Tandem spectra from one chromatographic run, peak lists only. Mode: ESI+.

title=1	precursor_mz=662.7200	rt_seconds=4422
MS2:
644.7953/1.000
645.7793/0.470
607.4706/0.368
340.3809/0.175
551.3004/0.099
602.4941/0.064
632.8871/0.056
298.3535/0.055
353.4223/0.043

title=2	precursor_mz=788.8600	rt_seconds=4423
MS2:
770.9906/1.000
771.9210/0.741
184.0991/0.581
760.0594/0.326
761.0498/0.206
770.2614/0.146
753.8987/0.125
728.9248/0.095
752.8739/0.080
747.0449/0.080
730.8074/0.078
603.7136/0.077
758.9800/0.071
762.1041/0.066
522.6763/0.059

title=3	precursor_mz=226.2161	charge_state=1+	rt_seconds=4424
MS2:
167.1847/1.000
208.0796/0.313
86.1117/0.298
166.1641/0.233
100.1115/0.228
150.1541/0.184
141.1655/0.171
184.1374/0.070
168.1523/0.062
155.1821/0.061
198.2411/0.053
179.9854/0.040
136.1751/0.026
137.0912/0.023

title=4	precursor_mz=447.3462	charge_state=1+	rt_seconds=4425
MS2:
289.0891/1.000
141.0446/0.662
307.1421/0.346
85.0830/0.216
99.0484/0.145
148.9726/0.060
429.4761/0.054
287.7564/0.027
431.2023/0.024

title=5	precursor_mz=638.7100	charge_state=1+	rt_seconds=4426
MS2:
619.8633/1.000
620.8430/0.473

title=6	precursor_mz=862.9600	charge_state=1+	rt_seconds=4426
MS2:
862.9556/1.000
638.7008/0.134
844.9211/0.117
171.1120/0.078
203.1393/0.070
282.3146/0.057
131.9778/0.052
235.8067/0.052
108.0276/0.052
676.7218/0.051
622.5784/0.051
745.4375/0.050
339.3474/0.049
325.1920/0.049
524.7568/0.049
323.7164/0.048
554.7307/0.048
353.3650/0.048

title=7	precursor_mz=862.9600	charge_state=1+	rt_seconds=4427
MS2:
845.9869/1.000
844.9996/0.531
844.2018/0.143
563.6297/0.054
802.9382/0.053
578.6724/0.046
577.5424/0.045
606.7120/0.044
356.4084/0.039
372.4090/0.035
804.8455/0.029
371.3981/0.027
818.6316/0.023
804.0458/0.021
589.5662/0.021
550.6400/0.020

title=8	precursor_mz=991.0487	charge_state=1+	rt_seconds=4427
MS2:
973.0072/1.000
592.9227/0.558
974.1061/0.528
689.7247/0.501
717.8329/0.474
691.7027/0.298
579.6290/0.241
955.0471/0.204
956.0770/0.172
607.7302/0.164
594.0184/0.149
719.8785/0.147
716.9517/0.129
551.6378/0.127
920.1801/0.125
963.2126/0.119
789.7273/0.117
606.8560/0.114

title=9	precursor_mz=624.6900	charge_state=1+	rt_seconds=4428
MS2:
339.3807/1.000
340.3840/0.552
338.3769/0.452
301.3291/0.410
300.3252/0.277
302.3318/0.129
494.5587/0.127
536.6053/0.126
493.5486/0.049
535.5994/0.046
296.3298/0.045
606.6591/0.044
329.3606/0.035
410.4714/0.035
452.5106/0.033
356.3883/0.032
106.8853/0.031
580.6519/0.031

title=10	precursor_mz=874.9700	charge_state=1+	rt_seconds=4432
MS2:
857.9808/1.000
857.0135/0.894
575.5552/0.861
603.6214/0.442
577.6132/0.191
839.9760/0.180
601.5625/0.164
590.6947/0.081
814.7830/0.078
838.9382/0.074
605.6830/0.065
816.7368/0.060
576.6219/0.058
606.7466/0.052
534.7266/0.049
777.0114/0.047
550.6689/0.047
519.7230/0.043

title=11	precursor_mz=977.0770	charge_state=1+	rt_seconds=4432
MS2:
846.9352/1.000
590.6606/0.106
828.9348/0.063
534.5973/0.059
593.6751/0.058
608.6745/0.052
109.1011/0.044
95.0857/0.042
592.6772/0.028
123.1167/0.026
296.3268/0.021

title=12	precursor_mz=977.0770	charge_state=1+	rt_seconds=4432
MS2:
847.0715/1.000
960.1814/0.585
942.2343/0.071
943.2360/0.044
847.9299/0.036
961.1276/0.034
608.8346/0.029
593.8827/0.027
959.3018/0.026
592.8322/0.025

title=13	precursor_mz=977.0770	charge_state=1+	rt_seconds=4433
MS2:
959.1235/1.000
592.8411/0.113
941.2048/0.103
942.2251/0.087
960.1421/0.082
677.6729/0.047
703.8097/0.041
705.7616/0.034
924.1412/0.021

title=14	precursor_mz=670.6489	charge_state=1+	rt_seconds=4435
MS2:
553.6962/1.000
652.6754/0.652
653.5414/0.302
552.5092/0.173
651.9326/0.114
610.4468/0.112
539.5833/0.103
414.3478/0.087
634.7279/0.062
611.3071/0.049
612.5874/0.048
482.4926/0.048
555.7207/0.044
525.6328/0.042
635.5958/0.041
577.1194/0.040
397.3382/0.040
582.4907/0.039

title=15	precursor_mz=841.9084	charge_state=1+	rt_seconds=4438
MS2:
823.9763/1.000
824.8984/0.155
757.9266/0.148
771.9128/0.119
786.0709/0.115
715.7958/0.110
561.6623/0.107
631.7886/0.107
603.6650/0.107
729.9205/0.100
645.8116/0.097
673.8784/0.091
815.1333/0.083
743.9420/0.082
701.9292/0.081
547.6914/0.080
589.6278/0.079
575.7498/0.078

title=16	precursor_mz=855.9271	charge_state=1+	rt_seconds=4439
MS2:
837.9969/1.000
771.9106/0.137
838.9792/0.135
799.9249/0.117
561.6990/0.117
797.9875/0.113
617.7927/0.111
743.9857/0.110
575.6146/0.106
785.9493/0.105
729.9318/0.103
589.7576/0.101
757.9200/0.101
687.8875/0.097
603.7790/0.095
715.9812/0.094
645.8492/0.093
631.8303/0.092

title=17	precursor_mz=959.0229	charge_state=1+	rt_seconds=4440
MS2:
924.1042/1.000
942.1053/0.383
941.0476/0.247
906.0861/0.124
659.7295/0.069
603.6689/0.043
631.7412/0.027
898.8660/0.026
925.1708/0.021

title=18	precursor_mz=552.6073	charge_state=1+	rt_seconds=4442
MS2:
534.6773/1.000
296.3497/0.585
535.6653/0.447
297.3548/0.085
496.2417/0.062
300.3514/0.047

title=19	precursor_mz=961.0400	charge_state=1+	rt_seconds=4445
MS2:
944.0638/1.000
926.0513/0.712
943.2213/0.185
908.1156/0.090
944.9917/0.056
661.7156/0.049
942.4563/0.038
926.8744/0.030
687.7245/0.021
900.9907/0.020

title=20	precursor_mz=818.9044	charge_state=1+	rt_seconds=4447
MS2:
802.0225/1.000
800.9944/0.627
562.8495/0.127
773.0037/0.076
590.8626/0.074
534.6715/0.059
506.7219/0.054
580.7151/0.047
758.6193/0.044
563.7795/0.040
328.3583/0.039
300.3416/0.038

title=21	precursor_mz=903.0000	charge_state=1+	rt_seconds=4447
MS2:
603.6426/1.000
886.0485/0.615
885.1968/0.281
868.0098/0.059
605.6198/0.053
601.6669/0.044
845.1167/0.044
577.6012/0.043
602.9122/0.042
884.3647/0.038
629.6213/0.037
843.0583/0.033
575.4760/0.028
604.7271/0.023
866.9812/0.023
631.7029/0.023
370.4332/0.021
576.9398/0.020

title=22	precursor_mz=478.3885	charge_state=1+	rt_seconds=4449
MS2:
460.4147/1.000
461.3699/0.571
418.4419/0.280
459.4481/0.131
419.4119/0.128
420.3078/0.115
442.5437/0.110
443.4707/0.103
434.3109/0.083
433.4010/0.074
421.3855/0.072
404.3400/0.057
364.3418/0.055
400.3285/0.051
436.4443/0.050
347.3387/0.047
390.3433/0.044
417.6740/0.044

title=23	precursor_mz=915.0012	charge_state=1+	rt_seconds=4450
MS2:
896.9774/1.000
898.0385/0.913
880.1200/0.457
857.0476/0.122
879.0519/0.097
854.8811/0.085
873.0952/0.074
592.7590/0.068
883.1305/0.062
865.0253/0.061
648.7134/0.055
646.8841/0.052
817.0717/0.048
856.0723/0.043
869.0460/0.040
831.0605/0.037
673.8478/0.037
574.6721/0.035

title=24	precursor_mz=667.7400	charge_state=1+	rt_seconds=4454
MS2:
667.7421/1.000
353.3968/0.366
354.3998/0.290
648.7283/0.191
352.3932/0.157
649.7319/0.144
355.4034/0.056
357.3912/0.044
358.3945/0.033
339.3811/0.016
356.3873/0.014
340.3845/0.013
338.3766/0.008
647.7224/0.008
359.3977/0.007

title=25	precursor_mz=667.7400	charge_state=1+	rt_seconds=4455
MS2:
648.8911/1.000
649.8871/0.226

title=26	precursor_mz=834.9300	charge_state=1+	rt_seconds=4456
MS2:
680.8044/1.000
816.8636/0.990
817.8563/0.631
774.7493/0.188
563.6082/0.123
662.8197/0.115
356.2539/0.096
576.7251/0.092
357.0906/0.090
635.5051/0.081
355.0588/0.080
818.9138/0.079
775.6741/0.078
776.7135/0.075
802.9043/0.070
747.7456/0.066
798.8608/0.061
549.5978/0.056

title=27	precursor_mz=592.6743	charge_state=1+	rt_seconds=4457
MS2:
592.6743/1.000
591.6634/0.108
592.5121/0.006
592.4319/0.006
592.8626/0.006
592.9006/0.005

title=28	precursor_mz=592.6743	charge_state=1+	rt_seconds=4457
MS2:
574.6479/1.000

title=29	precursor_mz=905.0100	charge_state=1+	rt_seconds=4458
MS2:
888.0120/1.000
605.6377/0.890
603.6124/0.445
887.1462/0.382
604.6586/0.219
577.6659/0.136
631.7780/0.107
886.3232/0.079
845.0538/0.065
637.7118/0.047
356.4343/0.046
636.8005/0.043
606.7342/0.036
844.1803/0.033
595.8450/0.030
372.4302/0.029
579.6599/0.029
620.6547/0.028

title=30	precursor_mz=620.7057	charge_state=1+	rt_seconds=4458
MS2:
620.7054/1.000
619.6942/0.139
620.9130/0.007
620.4927/0.007
620.4464/0.007
620.9601/0.007
620.8682/0.007
621.0066/0.006
620.3996/0.006
620.5383/0.006
621.0540/0.006
620.3523/0.005
621.1001/0.005

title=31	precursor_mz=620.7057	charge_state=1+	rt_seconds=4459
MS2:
602.6371/1.000

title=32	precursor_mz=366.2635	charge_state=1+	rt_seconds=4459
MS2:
348.2174/1.000
348.3247/0.450
204.0384/0.401
95.0858/0.372
123.0810/0.360
164.1053/0.330
100.1117/0.307
118.9724/0.283
171.0669/0.269

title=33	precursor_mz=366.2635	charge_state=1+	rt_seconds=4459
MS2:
348.2788/1.000
349.3195/0.299
306.2583/0.244
324.2047/0.138
331.2294/0.130
307.2870/0.124
308.2601/0.116
309.2403/0.098
322.3377/0.084
330.3729/0.079
239.2449/0.076
305.3507/0.075
278.2677/0.064
323.2511/0.064
310.2957/0.060
289.1439/0.054
262.2845/0.052
266.1703/0.048

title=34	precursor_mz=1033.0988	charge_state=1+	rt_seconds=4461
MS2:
999.9438/1.000
1015.1886/0.996
1016.0996/0.627
973.0909/0.306
968.2147/0.292
908.3801/0.283
1001.1390/0.239
998.1887/0.226
1023.9990/0.223
983.9857/0.196
950.2200/0.156
980.2111/0.154
970.3022/0.119
706.8497/0.118
973.9232/0.115
902.3666/0.111
693.0938/0.108
997.0880/0.106

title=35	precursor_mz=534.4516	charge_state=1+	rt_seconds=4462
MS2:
516.4598/1.000
517.4187/0.333
296.2901/0.294
474.2262/0.250
498.5031/0.154
476.3640/0.137
415.9277/0.104
475.0878/0.098
492.6561/0.065
447.3857/0.061
506.4419/0.056
434.2638/0.049
490.4893/0.049

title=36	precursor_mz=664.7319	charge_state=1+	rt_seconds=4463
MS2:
646.8549/1.000
647.8583/0.553
353.4280/0.081
608.5179/0.064

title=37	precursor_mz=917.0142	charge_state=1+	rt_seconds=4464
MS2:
900.0360/1.000
899.1351/0.527
882.1014/0.162
898.4078/0.098
881.2729/0.092
856.9707/0.090
617.7377/0.072
858.9600/0.061
342.3741/0.049
857.8568/0.043
592.6215/0.037
594.7199/0.036
603.7251/0.033
632.8286/0.032
885.1365/0.031
591.8907/0.029
900.9778/0.023
773.3101/0.022

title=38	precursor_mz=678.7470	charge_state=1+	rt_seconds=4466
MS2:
272.3226/1.000
300.3697/0.408
661.6398/0.152
660.7615/0.143
310.3698/0.066
273.0763/0.040
339.3852/0.031
590.7612/0.031
548.7755/0.025
634.8315/0.023

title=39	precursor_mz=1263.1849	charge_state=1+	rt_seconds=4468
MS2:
1245.4739/1.000
1246.4507/0.959
1203.3816/0.160
1175.4385/0.121
749.8429/0.109
1205.4442/0.107
1227.7327/0.086
1023.2869/0.073
960.2111/0.069
1233.2051/0.064
658.7183/0.063
1150.8936/0.063
1161.3806/0.056
495.5557/0.056
886.0435/0.055
888.4399/0.054
895.9790/0.054
483.6680/0.054

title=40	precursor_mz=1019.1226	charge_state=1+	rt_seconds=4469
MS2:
1001.1594/1.000
1019.1287/0.457
1002.0934/0.134
983.1588/0.078
984.1909/0.069
717.7286/0.047
745.8417/0.045
620.8945/0.041
964.0607/0.041
551.5858/0.032
959.1002/0.028
959.9200/0.026
719.7634/0.024
747.9066/0.023

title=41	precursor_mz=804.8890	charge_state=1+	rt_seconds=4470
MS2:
300.3489/1.000
787.0626/0.815
296.3411/0.126
787.9507/0.124
282.3535/0.087
301.2049/0.057
272.3131/0.047
328.4032/0.044
356.4305/0.040
744.7472/0.035

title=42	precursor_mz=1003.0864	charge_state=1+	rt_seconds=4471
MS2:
986.2079/1.000
985.2175/0.831
968.2344/0.756
950.2769/0.155
967.2295/0.131
945.0409/0.083
977.2937/0.080
947.1425/0.071
929.1249/0.067
975.2473/0.061
857.1783/0.058
996.4871/0.056
883.1357/0.055
678.8116/0.051
564.4797/0.050
648.8973/0.048
608.5225/0.046
732.5985/0.043

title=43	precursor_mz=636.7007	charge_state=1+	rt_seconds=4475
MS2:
618.7967/1.000
356.4204/0.627
619.7687/0.265
352.4267/0.204
324.3821/0.163

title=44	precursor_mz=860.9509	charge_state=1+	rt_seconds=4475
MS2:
860.9549/1.000
636.7020/0.083
167.0490/0.067
836.0182/0.066
116.9462/0.060
776.7603/0.060
785.9959/0.059
314.1555/0.058
212.2204/0.058
327.3994/0.054
519.1769/0.054
721.2615/0.054
763.0905/0.052
201.9135/0.052
605.1206/0.051
562.3499/0.050
184.0755/0.050
327.7543/0.049

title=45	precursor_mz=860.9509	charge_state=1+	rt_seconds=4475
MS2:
843.9756/1.000
843.1010/0.231
842.3711/0.085
815.0518/0.054
800.8580/0.038
825.9663/0.025

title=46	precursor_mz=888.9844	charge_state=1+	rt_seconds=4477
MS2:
872.0100/1.000
871.0707/0.679
576.7883/0.137
829.0784/0.087
589.5315/0.083
870.4370/0.077
853.9955/0.065
300.3495/0.062
577.7727/0.061
591.8339/0.054
604.7573/0.046
852.9116/0.043
590.8467/0.040
356.4075/0.039
646.8240/0.038
605.6410/0.037
622.8489/0.036
872.8104/0.032

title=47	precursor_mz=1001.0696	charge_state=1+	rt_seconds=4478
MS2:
966.1089/1.000
983.1459/0.526
984.1652/0.414
965.0710/0.123
927.2184/0.105
538.7272/0.099
941.0437/0.093
948.1689/0.077
982.3903/0.068
955.3524/0.068
907.7483/0.059
943.2124/0.044
967.3875/0.043
959.2139/0.040
716.9471/0.035
901.8339/0.035
941.8534/0.035
984.9890/0.033

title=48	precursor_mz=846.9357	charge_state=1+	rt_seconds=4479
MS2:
829.0732/1.000
830.0853/0.941
590.7466/0.454
534.7488/0.223
591.8611/0.131
575.5685/0.100
608.8329/0.073
535.7060/0.071

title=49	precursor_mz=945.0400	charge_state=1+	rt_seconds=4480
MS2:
945.0441/1.000
123.1167/0.151
111.1168/0.134
109.1005/0.130
95.0853/0.126
97.1009/0.120
356.1980/0.099
244.8448/0.094
286.2077/0.091
286.2726/0.088
547.3367/0.085
125.1306/0.082
98.9173/0.081
151.1483/0.081
112.1217/0.079
581.1884/0.077
455.6661/0.070
566.6840/0.068

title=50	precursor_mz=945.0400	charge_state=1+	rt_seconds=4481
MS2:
928.0963/1.000
927.2239/0.779
926.4120/0.097
887.1398/0.075
909.9692/0.074
908.9723/0.070
885.0717/0.061
650.8494/0.041
620.8408/0.037
621.8743/0.034
885.9783/0.033
660.7800/0.032
814.9468/0.031
898.9949/0.029
211.2268/0.029
861.0732/0.029
901.1128/0.028
645.8192/0.025

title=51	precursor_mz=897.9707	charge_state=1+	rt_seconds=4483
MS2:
880.0294/1.000
881.0723/0.231
871.2421/0.213
842.0610/0.172
814.0389/0.149
687.8726/0.139
800.0791/0.131
715.8916/0.129
673.8850/0.126
589.6621/0.123
771.9238/0.121
659.8169/0.119
645.7678/0.115
828.1100/0.112
701.9292/0.109
757.9469/0.109
729.8856/0.105
631.7717/0.102

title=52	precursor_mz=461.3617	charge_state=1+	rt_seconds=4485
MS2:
289.0767/1.000
303.0790/0.692
141.0811/0.652
443.4278/0.650
155.1111/0.501
307.2271/0.396
99.1180/0.380
321.2165/0.317
401.2413/0.316
85.0829/0.293
444.4271/0.147
403.3017/0.119
419.3844/0.091
442.7547/0.088
149.0563/0.084
385.3198/0.068
343.2712/0.067
113.0906/0.061

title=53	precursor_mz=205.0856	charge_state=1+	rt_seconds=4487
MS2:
149.0573/1.000
187.1823/0.296
177.2039/0.155
188.0936/0.147
121.1402/0.074
143.1859/0.062
113.1164/0.053
107.1061/0.052
157.1049/0.046
105.0798/0.041
123.1569/0.039
145.1908/0.037
119.1006/0.030
176.1089/0.028
91.0728/0.023
195.0630/0.021

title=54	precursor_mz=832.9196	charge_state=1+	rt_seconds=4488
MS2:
832.9205/1.000
300.3256/0.871
356.3884/0.363
272.2946/0.314
328.3572/0.312
296.3307/0.256
814.9094/0.171
352.3931/0.121
282.3150/0.113
268.2994/0.104
324.3621/0.094
338.3775/0.055
310.3459/0.047
254.2833/0.031

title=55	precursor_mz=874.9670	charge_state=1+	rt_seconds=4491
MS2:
858.0380/1.000
857.0602/0.777
575.7032/0.254
562.8315/0.155
618.8839/0.132
590.8268/0.112
577.6054/0.095
563.7516/0.083
619.8539/0.082
603.6199/0.070
601.5612/0.061
840.0555/0.057
646.9432/0.048
814.8586/0.043

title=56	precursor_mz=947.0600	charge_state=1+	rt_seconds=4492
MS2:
930.0446/1.000
928.9653/0.430
887.0162/0.088
884.1189/0.065
356.4241/0.047
912.0245/0.046
915.1014/0.038
912.9926/0.032
903.6732/0.027
902.7822/0.024
225.2590/0.023
866.1318/0.023
893.9541/0.023
679.7279/0.023
776.3408/0.023
887.7581/0.022
873.4027/0.021
605.7545/0.021

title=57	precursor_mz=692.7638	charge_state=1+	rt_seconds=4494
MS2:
328.3794/1.000
674.8067/0.166
370.4257/0.152
538.6450/0.143
454.5234/0.135
356.3999/0.092
675.7570/0.087
412.4766/0.066
300.3326/0.063
496.6779/0.045
329.1699/0.041
286.3024/0.024
352.4008/0.022
338.3741/0.021

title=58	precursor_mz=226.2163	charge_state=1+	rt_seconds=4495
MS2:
167.0895/1.000
208.0884/0.327
166.1161/0.230
86.0797/0.223
150.0804/0.157
209.1360/0.139
100.1095/0.138
141.0853/0.120
184.0944/0.085
168.1095/0.079
155.2007/0.037
198.1701/0.027
123.1592/0.026
140.1626/0.022

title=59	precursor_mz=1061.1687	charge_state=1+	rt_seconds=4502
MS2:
1043.2646/1.000
1044.2645/0.105
1025.2632/0.102
1026.3038/0.093
1000.6401/0.033
985.5083/0.028
1002.1663/0.027

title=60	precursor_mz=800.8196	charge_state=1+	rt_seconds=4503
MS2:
532.5933/1.000
502.5888/0.528
782.7415/0.058
533.3593/0.039
560.7332/0.039
504.5760/0.036
490.5976/0.035
588.6608/0.034
574.7511/0.030
783.7582/0.029
476.5418/0.028
530.6688/0.028
558.6660/0.021

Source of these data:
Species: Homo sapiens
Mass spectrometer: LTQ Orbitrap Velos
Material: primary human airway epithelial cells
Treatment: mock infection
Extract: MPLEx chloroform/methanol, lipid phase
Time: 48 h
Method: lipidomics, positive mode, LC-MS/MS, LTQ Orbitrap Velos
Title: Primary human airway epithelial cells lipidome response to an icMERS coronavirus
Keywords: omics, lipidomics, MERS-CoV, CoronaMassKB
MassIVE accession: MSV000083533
